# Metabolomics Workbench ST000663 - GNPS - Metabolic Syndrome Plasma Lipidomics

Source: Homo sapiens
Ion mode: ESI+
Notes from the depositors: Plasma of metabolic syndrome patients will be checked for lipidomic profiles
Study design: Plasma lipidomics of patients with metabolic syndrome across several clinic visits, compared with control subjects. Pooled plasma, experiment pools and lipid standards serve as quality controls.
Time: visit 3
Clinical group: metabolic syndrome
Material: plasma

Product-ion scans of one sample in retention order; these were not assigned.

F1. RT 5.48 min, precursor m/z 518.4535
mass_to_charge = { 88.113,89.044,167.068,191.101,399.270,431.347,438.378,518.457 };
rel = { 47,1,3,1,1,17,1,100 };

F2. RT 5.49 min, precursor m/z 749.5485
mass_to_charge = { 86.099,184.073,185.078,528.474,544.483,566.490,652.468,689.533,689.573,690.477,690.543,690.576,691.563,695.587,701.544,711.545,719.513,749.550 };
rel = { 1,4,2,1,1,14,1,1,1,25,2,1,5,1,1,1,1,100 };

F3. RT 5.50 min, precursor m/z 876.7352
mass_to_charge = { 137.095,165.090,179.102,184.069,429.237,429.372,429.409,430.237,430.249,431.349,446.397,446.414,599.482,599.516,648.291,693.485,774.543,775.559,804.557,816.475,816.529,816.584,859.535,876.738 };
rel = { 1,46,1,2,4,37,1,2,1,22,3,1,4,1,1,2,3,5,2,6,2,2,1,100 };

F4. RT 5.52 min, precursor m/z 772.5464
mass_to_charge = { 184.073,529.467,631.508,653.459,711.556,712.503,712.547,772.545 };
rel = { 14,1,1,1,1,2,13,100 };

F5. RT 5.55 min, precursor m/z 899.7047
mass_to_charge = { 187.036,429.367,429.395,431.362,452.396,453.332,453.389,453.680,469.359,471.396,711.533,839.539,882.581,882.622,899.707 };
rel = { 6,7,2,2,3,100,45,1,1,1,2,3,1,4,34 };

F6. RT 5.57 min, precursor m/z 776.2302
mass_to_charge = { 147.065,149.045,184.073,207.031,221.082,223.063,225.042,266.999,268.980,281.051,285.007,297.082,299.062,315.093,341.018,355.069,359.027,371.100,389.111,415.036,429.088,445.119,503.106,519.136,725.160,730.533,741.192,776.229 };
rel = { 1,2,1,2,2,13,1,8,1,27,3,13,8,1,24,72,6,81,6,5,42,46,31,12,2,3,28,100 };

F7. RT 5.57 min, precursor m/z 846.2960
mass_to_charge = { 88.083,88.114,223.066,281.055,285.014,299.058,341.025,355.068,371.118,415.030 };
rel = { 6,100,9,17,7,11,49,66,4,8 };

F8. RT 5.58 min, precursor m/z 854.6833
mass_to_charge = { 71.086,113.133,149.024,167.036,184.072,261.143,279.159,390.053,391.283,408.310,429.372,447.340,447.376,464.424,754.531,755.547,810.498,836.607,854.681 };
rel = { 1,3,18,7,4,3,11,2,100,5,36,3,3,1,1,2,9,3,6 };

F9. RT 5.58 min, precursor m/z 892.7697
mass_to_charge = { 165.091,184.072,327.291,328.292,329.294,428.387,429.373,446.397,613.514,614.519,615.523,752.515,804.557,805.554,875.556,892.769 };
rel = { 22,2,5,4,2,1,37,10,18,36,100,2,3,25,25,14 };

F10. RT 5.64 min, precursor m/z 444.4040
mass_to_charge = { 57.072,111.116,139.110,139.115,166.084,185.117,203.107,203.129,218.930,297.244,315.244,315.266,384.098,427.371,444.403 };
rel = { 4,4,9,4,13,66,10,23,5,26,10,18,3,100,14 };

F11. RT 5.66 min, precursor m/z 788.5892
mass_to_charge = { 184.074,233.097,355.067,502.321,503.337,566.505,603.557,647.478,729.487,730.531,770.560 };
rel = { 23,1,3,2,2,2,2,2,1,100,2 };

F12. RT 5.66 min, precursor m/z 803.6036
mass_to_charge = { 184.073,203.142,204.147,219.174,220.178,221.181,413.270,619.472,620.469,729.468,730.462,743.461,744.461,785.529,786.526 };
rel = { 5,2,1,100,78,18,1,2,6,2,4,1,6,1,33 };

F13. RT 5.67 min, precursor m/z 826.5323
mass_to_charge = { 146.985,184.074,219.179,439.218,621.466,643.470,767.421,767.463,768.548,804.533,808.584,809.522,823.850,826.529 };
rel = { 1,6,1,1,1,18,1,18,2,1,11,1,1,100 };

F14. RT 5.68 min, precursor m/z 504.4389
mass_to_charge = { 98.100,111.113,138.124,151.079,156.138,165.091,180.079,220.107,238.118,245.160,325.308,417.379,422.395,422.416,432.372,444.387,445.367,462.367,487.410 };
rel = { 16,4,15,8,35,6,3,50,100,11,67,19,83,9,10,10,22,5,36 };

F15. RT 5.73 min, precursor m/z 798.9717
mass_to_charge = { 71.090,86.094,149.027,167.033,184.074,185.083,219.174,261.149,279.151,279.166,368.427,391.283,391.323,483.374,613.530,781.551,782.559 };
rel = { 3,3,31,11,94,5,8,3,6,18,10,100,7,4,13,34,10 };

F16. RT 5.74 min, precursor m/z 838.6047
mass_to_charge = { 184.074,502.327,578.518,780.551 };
rel = { 13,2,2,100 };

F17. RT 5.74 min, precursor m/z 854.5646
mass_to_charge = { 184.074,577.517,794.497,837.549,854.566 };
rel = { 15,29,1,4,100 };

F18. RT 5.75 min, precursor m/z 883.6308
mass_to_charge = { 86.097,100.114,184.075,185.077,318.142,429.378,649.541,665.333,780.528,780.553,780.578,781.547,781.582,782.556,782.578,823.510,823.553,823.584,825.576 };
rel = { 6,31,54,49,8,10,16,33,13,13,13,29,13,100,12,59,32,12,18 };

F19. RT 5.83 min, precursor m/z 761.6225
mass_to_charge = { 184.073,478.329,479.327,502.494,520.507,524.311,525.310,597.480,598.487,627.172,632.919,633.422,652.420,682.442,685.563,686.251,703.568,704.576 };
rel = { 28,4,2,2,2,5,2,2,1,1,1,2,1,3,1,2,100,1 };

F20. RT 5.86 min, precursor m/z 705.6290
mass_to_charge = { 86.098,125.000,184.074,185.077,186.078,687.567,703.312 };
rel = { 2,3,100,38,17,4,2 };

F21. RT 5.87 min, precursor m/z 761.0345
mass_to_charge = { 124.999,184.074,185.076,186.076,313.280,444.226,478.330,502.485,502.508,520.518,524.298,524.322,524.348,526.329,526.339,597.469,597.491,609.920,632.909,682.434,682.444,686.258,703.576,731.505,743.588,756.549,756.578,761.037 };
rel = { 1,16,3,3,1,1,4,1,1,1,5,1,1,1,1,2,1,1,3,2,2,1,2,3,1,2,2,100 };

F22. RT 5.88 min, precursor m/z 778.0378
mass_to_charge = { 86.100,125.004,166.065,184.073,185.074,186.083,355.075,704.566,704.590,756.551,757.552,758.548,758.573,768.569,769.559 };
rel = { 1,2,1,68,5,1,2,1,10,100,91,6,10,7,3 };

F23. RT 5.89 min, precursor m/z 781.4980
mass_to_charge = { 125.000,184.074,185.076,779.045 };
rel = { 3,100,16,3 };

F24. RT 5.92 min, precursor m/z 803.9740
mass_to_charge = { 125.000,184.073,185.077,219.174,220.176,619.474,620.470,744.463,744.552,745.553,756.553,780.063,780.552,781.558,782.563,783.159,783.570,784.571,785.589,801.046 };
rel = { 1,76,5,2,2,1,5,5,3,50,2,1,3,6,100,1,92,6,1,1 };

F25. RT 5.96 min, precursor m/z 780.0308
mass_to_charge = { 125.000,146.981,184.073,185.079,186.079,187.076,595.471,596.467,720.463,729.580,730.614,744.550,744.625,751.566,752.581,756.534,756.559,757.541,757.574,758.536,758.578,759.559,768.557,780.020 };
rel = { 3,2,100,7,3,3,2,15,15,3,2,3,5,4,2,2,6,4,2,5,2,3,5,3 };

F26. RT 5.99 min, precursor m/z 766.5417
mass_to_charge = { 146.982,184.074,184.094,185.075,186.075,338.278,561.482,561.492,577.525,581.535,583.468,624.498,625.503,707.456,730.596,732.546,733.560,733.585,734.523,766.541 };
rel = { 2,14,1,1,1,1,1,2,3,1,10,6,8,12,1,4,2,1,2,100 };

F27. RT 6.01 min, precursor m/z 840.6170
mass_to_charge = { 184.074,627.530,654.563,655.562,781.473,782.564,807.581 };
rel = { 22,1,1,1,5,100,1 };

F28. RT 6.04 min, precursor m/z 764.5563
mass_to_charge = { 184.073,337.277,339.291,579.534,623.501,706.531,762.081,764.548 };
rel = { 19,3,1,6,43,1,1,100 };

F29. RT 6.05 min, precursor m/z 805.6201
mass_to_charge = { 124.999,184.073,600.510,621.476,622.487,728.519,745.489,746.481,782.559,787.600,787.632,805.615 };
rel = { 1,27,1,1,3,1,1,4,1,1,1,100 };

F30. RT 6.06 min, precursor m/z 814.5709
mass_to_charge = { 184.073,341.311,342.306,343.322,374.266,478.323,479.315,479.333,504.349,526.320,550.355,551.332,623.505,627.528,627.578,628.533,629.540,631.516,673.514,673.547,754.539,754.594,756.555,756.568,779.568,806.575,814.562 };
rel = { 12,1,1,1,1,1,1,1,1,1,1,1,1,4,1,7,19,2,5,1,1,1,3,1,4,6,100 };
